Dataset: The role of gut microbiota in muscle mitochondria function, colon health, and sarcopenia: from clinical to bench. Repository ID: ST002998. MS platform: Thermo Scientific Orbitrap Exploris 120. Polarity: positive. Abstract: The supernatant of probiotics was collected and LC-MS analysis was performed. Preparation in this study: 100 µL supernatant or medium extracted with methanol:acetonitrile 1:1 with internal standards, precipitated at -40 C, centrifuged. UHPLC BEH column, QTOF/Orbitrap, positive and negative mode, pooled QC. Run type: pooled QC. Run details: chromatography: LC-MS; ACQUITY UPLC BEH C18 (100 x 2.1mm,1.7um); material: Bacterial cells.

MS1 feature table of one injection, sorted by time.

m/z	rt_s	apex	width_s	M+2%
753.8	30	4.9e6	8	-
379.2	30	4.7e6	17	-
715.2	30	4.0e6	5	-
1056.2	30	3.7e6	7	-
820.9	30	3.7e6	7	-
1019.7	30	3.6e6	9	-
841.9	30	3.3e6	7	-
1157.3	30	3.2e6	11	-
1019.2	30	3.0e6	11	-
820.6	30	3.0e6	7	-
730.5	30	2.9e6	5	-
691.1	30	2.9e6	3	-
818.2	30	2.6e6	7	-
1156.8	30	2.6e6	12	-
1040.7	30	2.5e6	12	-
729.2	30	2.4e6	4	-
842.6	30	2.2e6	3	-
714.8	30	2.0e6	3	-
803.9	30	1.9e6	7	-
1156.3	30	1.7e6	9	-
706.5	30	1.6e6	4	-
833.3	30	1.5e6	4	-
1179.8	30	1.5e6	8	-
1112.8	31	6.2e6	8	-
628.4	31	5.6e6	5	-
807.2	31	5.6e6	9	-
127.1	31	4.2e6	5	-
729.8	31	4.1e6	5	-
740.4	31	4.0e6	5	-
628.9	31	3.6e6	5	-
162.1	31	3.5e6	3	-
1078.3	31	3.1e6	12	-
83.1	31	3.0e6	3	-
776.9	31	2.8e6	11	-
842.3	31	2.1e6	4	-
89.1	31	2.1e6	3	-
133.1	31	2.0e6	3	-
835.3	31	2.0e6	7	-
1144.3	31	2.0e6	7	-
134.1	31	1.9e6	3	-
218.1	31	1.8e6	9	-
757.8	31	1.6e6	7	-
735.8	31	1.0e6	5	-
804.2	31	1.0e6	5	-
836.3	32	5.7e6	9	-
821.6	32	5.4e6	14	-
753.5	32	5.3e6	5	-
821.2	32	5.1e6	11	-
767.9	32	4.1e6	7	-
850.6	32	4.0e6	12	-
762.2	32	3.1e6	5	-
730.2	32	2.9e6	5	-
798.2	32	2.4e6	16	-
720.8	32	1.9e6	3	-
866.3	32	1.6e6	9	-
591.4	32	1.3e6	3	-
650.9	32	6.7e6	5	-
835.9	32	4.6e6	15	-
753.2	32	4.5e6	5	-
768.2	32	3.9e6	13	-
851.3	32	3.3e6	8	-
228.2	32	2.9e6	5	-
744.8	32	2.8e6	6	-
743.8	32	2.6e6	7	-
745.2	32	2.4e6	5	-
1178.8	32	2.2e6	7	-
379.7	32	2.1e6	9	-
1136.3	32	2.0e6	11	-
1179.3	32	2.0e6	13	-
637.4	32	1.9e6	5	-
754.9	32	1.6e6	4	-
168.1	32	1.5e6	3	-
174.1	32	1.4e6	4	-
467.3	32	1.1e6	4	-
108.0	33	6.6e6	3	-
778.2	33	5.1e6	7	-
744.5	33	2.8e6	6	-
749.8	33	1.5e6	5	-
894.6	33	1.5e6	5	-
166.1	33	7.0e5	5	-
86.1	34	6.0e6	5	-
328.2	34	4.4e6	5	-
305.2	34	3.5e6	4	-
1157.8	34	2.3e6	9	-
309.2	34	1.7e6	3	-
155.1	34	2.4e6	5	-
201.1	34	1.2e6	4	-
772.5	34	8.4e5	4	-
850.9	35	5.4e6	11	-
836.6	35	5.4e6	11	-
1135.3	35	4.6e6	9	-
367.2	35	4.3e6	4	-
384.2	35	4.3e6	7	-
783.2	35	4.2e6	4	-
456.3	35	3.5e6	4	-
865.3	35	3.4e6	7	-
1134.8	35	3.2e6	15	-
759.2	35	3.0e6	7	-
752.5	35	2.9e6	5	-
895.0	35	2.8e6	5	-
744.2	35	2.3e6	7	-
659.4	35	2.3e6	5	-
769.2	35	2.1e6	6	-
658.4	35	2.0e6	7	-
758.5	35	2.0e6	7	-
758.9	35	1.7e6	7	-
909.3	35	1.6e6	6	-
658.9	35	1.5e6	5	-
1084.7	35	1.4e6	5	-
767.5	35	1.2e6	6	-
758.2	35	1.1e6	7	-
372.3	36	6.2e6	3	-
401.3	36	4.7e6	13	-
681.5	36	4.7e6	4	-
169.1	36	4.4e6	4	-
411.2	36	4.3e6	4	-
349.2	36	4.2e6	3	-
423.3	36	3.3e6	18	-
880.3	36	3.3e6	9	-
682.0	36	2.9e6	5	-
880.6	36	2.7e6	14	-
667.4	36	2.5e6	3	-
79.6	36	2.4e6	3	-
645.4	36	2.2e6	7	-
183.1	36	1.9e6	6	-
173.1	36	1.6e6	3	-
444.3	36	1.5e6	9	-
165.1	36	1.4e6	3	-
501.3	36	1.3e6	3	-
787.9	36	1.2e6	5	-
140.1	36	6.7e6	3	-
680.4	36	4.2e6	5	-
465.8	36	4.0e6	14	-
227.1	36	3.1e6	4	-
680.9	36	2.7e6	4	-
445.3	36	2.1e6	12	-
788.2	36	1.8e6	5	-
910.0	36	1.8e6	7	-
152.1	36	1.7e6	3	-
895.2	36	1.6e6	20	-
912.5	36	1.2e6	6	-
731.0	36	1.1e6	3	-
745.5	36	1.0e6	6	-
654.4	36	8.2e5	5	-
703.5	37	6.7e6	5	-
702.5	37	6.3e6	4	-
393.2	37	5.9e6	4	-
487.3	37	5.4e6	13	-
715.5	37	5.3e6	5	-
371.2	37	5.0e6	3	-
416.3	37	4.9e6	3	-
455.2	37	4.7e6	4	-
704.0	37	4.5e6	5	-
703.0	37	4.5e6	5	-
821.9	37	4.2e6	15	-
716.0	37	4.0e6	7	-
690.0	37	3.7e6	3	-
82.1	37	3.7e6	5	-
731.5	37	2.5e6	3	-
422.3	37	2.2e6	9	-
752.0	37	1.4e6	5	-
667.9	37	1.4e6	4	-
631.4	37	1.3e6	3	-
460.3	38	6.5e6	4	-
500.3	38	6.3e6	5	-
84.5	38	5.3e6	3	-
711.5	38	5.3e6	6	-
689.5	38	4.8e6	4	-
712.0	38	3.7e6	5	-
797.0	38	3.4e6	5	-
796.5	38	3.4e6	6	-
487.8	38	3.2e6	8	-
754.5	38	2.8e6	5	-
775.0	38	2.5e6	5	-
84.6	38	2.2e6	5	-
773.5	38	1.6e6	8	-
732.0	38	1.5e6	3	-
631.9	38	1.4e6	5	-
178.1	38	1.2e6	3	-
725.0	38	6.2e6	5	-
117.1	38	5.1e6	5	-
774.5	38	3.1e6	6	-
675.4	38	2.8e6	4	-
881.0	38	2.4e6	6	-
537.2	38	1.6e6	5	-
817.5	38	1.6e6	3	-
733.5	39	6.4e6	5	-
86.9	39	5.7e6	4	-
499.3	39	3.9e6	3	-
776.5	39	3.7e6	5	-
698.0	39	3.4e6	3	-
415.3	39	3.1e6	3	-
776.0	39	3.1e6	3	-
807.5	39	2.8e6	18	-
675.9	39	2.7e6	3	-
799.0	39	2.7e6	4	-
819.0	39	2.6e6	4	-
116.1	39	1.8e6	3	-
553.3	39	1.3e6	7	-
755.5	40	6.5e6	5	-
504.3	40	6.1e6	3	-
588.4	40	6.0e6	5	-
89.4	40	6.0e6	5	-
818.5	40	4.4e6	4	-
719.5	40	4.3e6	5	-
497.2	40	3.8e6	4	-
775.5	40	3.2e6	5	-
199.1	40	2.0e6	5	-
459.3	40	1.9e6	3	-
91.8	40	5.7e6	5	-
820.5	40	4.6e6	4	-
557.4	40	3.8e6	4	-
840.6	40	2.9e6	3	-
863.1	40	2.5e6	4	-
548.4	41	6.4e6	4	-
632.4	41	6.4e6	4	-
720.0	41	4.2e6	7	-
742.0	41	3.5e6	5	-
557.0	41	2.7e6	5	-
91.9	41	2.4e6	7	-
820.0	41	2.1e6	7	-
287.2	41	1.2e6	5	-
572.0	42	6.7e6	5	-
571.7	42	6.4e6	8	-
741.5	42	5.6e6	6	-
541.3	42	5.6e6	3	-
799.5	42	5.2e6	11	-
94.3	42	4.3e6	7	-
800.0	42	4.3e6	10	-
756.0	42	4.2e6	5	-
137.1	42	4.1e6	5	-
625.3	42	3.9e6	5	-
261.1	42	3.6e6	6	-
572.4	42	3.6e6	3	-
843.1	42	3.4e6	4	-
862.6	42	2.8e6	5	-
587.4	42	2.1e6	5	-
267.1	42	2.0e6	3	-
132.1	42	1.8e6	15	-
676.4	42	3.7e6	8	-
282.1	42	2.4e6	3	-
842.1	42	2.0e6	5	-
835.0	43	7.1e6	11	-
585.3	43	5.7e6	6	-
592.4	43	5.3e6	8	-
547.3	43	1.8e6	4	-
856.5	44	3.3e6	3	-
855.6	44	1.6e6	5	-
572.7	44	1.2e6	4	-
704.4	44	5.6e6	3	-
276.1	44	3.9e6	4	-
748.4	44	2.5e6	3	-
134.1	44	2.1e6	5	-
899.6	44	1.7e6	3	-
899.1	44	1.7e6	3	-
921.6	44	1.6e6	5	-
864.0	44	1.5e6	7	-
669.3	45	3.0e6	7	-
72.2	45	2.3e6	6	-
585.7	45	1.4e6	5	-
629.3	46	5.2e6	5	-
859.1	46	1.9e6	9	-
577.7	46	1.5e6	7	-
146.1	46	7.7e5	3	-
587.1	46	6.2e6	9	-
763.5	46	2.8e6	5	-
355.7	46	2.2e6	6	-
347.2	46	1.4e6	4	-
1018.4	46	6.4e5	6	-
346.7	47	4.5e6	5	-
713.3	47	3.0e6	7	-
77.0	47	2.9e6	5	-
764.0	47	2.8e6	10	-
303.1	47	1.7e6	5	-
578.1	47	1.1e6	9	-
847.5	48	5.6e6	3	-
636.4	48	5.4e6	7	-
850.6	48	4.3e6	7	-
97.0	48	2.8e6	4	-
86.1	48	2.4e6	4	-
592.7	48	1.9e6	11	-
1112.8	48	1.4e6	3	-
866.0	48	1.4e6	5	-
865.1	48	1.3e6	13	-
108.1	48	1.3e6	16	-
1092.3	48	1.3e6	5	-
884.1	48	1.3e6	5	-
1134.8	48	1.1e6	7	-
1156.8	48	9.2e5	8	-
113.1	48	7.3e5	3	-
116.1	48	7.2e5	7	-
213.1	48	6.6e6	4	-
246.1	48	6.4e6	3	-
197.1	48	5.7e6	4	-
166.1	48	4.6e6	5	-
182.1	48	2.0e6	5	-
591.7	48	1.8e6	8	-
864.1	48	1.4e6	7	-
586.1	48	1.1e6	7	-
771.5	48	7.4e5	7	-
657.4	49	6.6e6	7	-
858.1	49	6.2e6	8	-
880.1	49	5.9e6	9	-
857.1	49	5.7e6	11	-
891.6	49	5.5e6	7	-
813.5	49	4.6e6	3	-
378.2	49	4.4e6	9	-
884.6	49	4.4e6	3	-
907.1	49	3.8e6	5	-
822.0	49	3.8e6	9	-
906.6	49	3.6e6	5	-
807.5	49	3.6e6	5	-
777.5	49	3.0e6	7	-
786.0	49	2.9e6	7	-
808.0	49	2.9e6	5	-
96.7	49	2.8e6	11	-
168.1	49	2.4e6	4	-
886.6	49	2.3e6	5	-
864.6	49	2.1e6	18	-
842.5	49	2.0e6	9	-
144.1	49	1.9e6	5	-
162.1	49	1.9e6	15	-
863.6	49	1.8e6	12	-
94.3	49	1.7e6	6	-
714.3	49	1.4e6	6	-
217.1	49	1.2e6	7	-
223.1	49	1.1e6	3	-
1033.0	49	1.0e6	9	-
756.5	49	8.9e5	5	-
224.1	49	6.7e5	3	-
856.6	50	7.1e6	9	-
81.8	50	7.0e6	7	-
879.1	50	5.5e6	9	-
99.1	50	4.8e6	5	-
81.0	50	4.7e6	5	-
913.6	50	4.5e6	9	-
843.5	50	4.1e6	11	-
844.0	50	3.8e6	10	-
673.3	50	3.4e6	7	-
929.1	50	3.2e6	4	-
928.6	50	3.1e6	3	-
757.4	50	3.0e6	7	25
885.1	50	2.8e6	6	-
99.2	50	2.7e6	5	-
866.1	50	2.6e6	13	-
81.9	50	2.5e6	6	-
72.6	50	2.3e6	7	-
101.7	50	1.9e6	9	-
852.0	50	1.6e6	11	-
909.1	50	1.5e6	4	-
1114.3	50	1.4e6	5	-
841.1	50	1.3e6	5	-
713.4	50	1.2e6	7	-
163.1	50	8.7e5	9	-
892.1	50	4.9e6	8	-
902.1	50	3.9e6	11	-
902.6	50	2.4e6	10	-
950.6	50	1.4e6	8	-
279.1	50	9.3e5	3	-
261.1	50	7.6e5	3	-
561.3	51	1.3e6	8	-
323.1	51	9.1e5	3	-
230.1	51	8.4e5	4	-
257.2	51	6.7e5	3	-
369.2	52	5.2e6	9	-
606.4	52	2.2e6	5	-
198.1	52	1.7e6	5	-
600.7	52	1.6e6	13	-
600.4	52	1.5e6	9	-
592.1	52	1.5e6	10	-
150.1	52	1.4e6	6	-
602.4	52	1.3e6	7	-
577.0	52	9.6e5	5	-
887.1	52	8.8e5	4	-
113.1	52	6.8e5	3	-
938.1	53	6.9e6	12	-
901.1	53	3.8e6	13	-
615.1	53	2.0e6	7	-
606.7	53	2.0e6	6	-
140.1	53	2.0e6	7	-
866.6	53	1.8e6	9	-
622.1	53	1.8e6	6	-
830.0	53	1.7e6	9	-
844.5	53	1.5e6	7	-
593.1	53	9.3e5	5	-
77.4	54	5.4e6	8	-
86.7	54	4.5e6	7	-
209.1	54	4.4e6	5	-
724.5	54	4.1e6	9	-
717.4	54	3.1e6	5	-
836.0	54	3.0e6	3	-
349.2	54	2.8e6	6	-
801.4	54	2.6e6	7	-
621.7	54	2.6e6	9	-
621.1	54	2.4e6	10	-
295.1	54	2.2e6	4	-
786.5	54	2.0e6	14	-
809.5	54	1.9e6	5	-
77.5	54	1.7e6	5	-
86.8	54	1.5e6	7	-
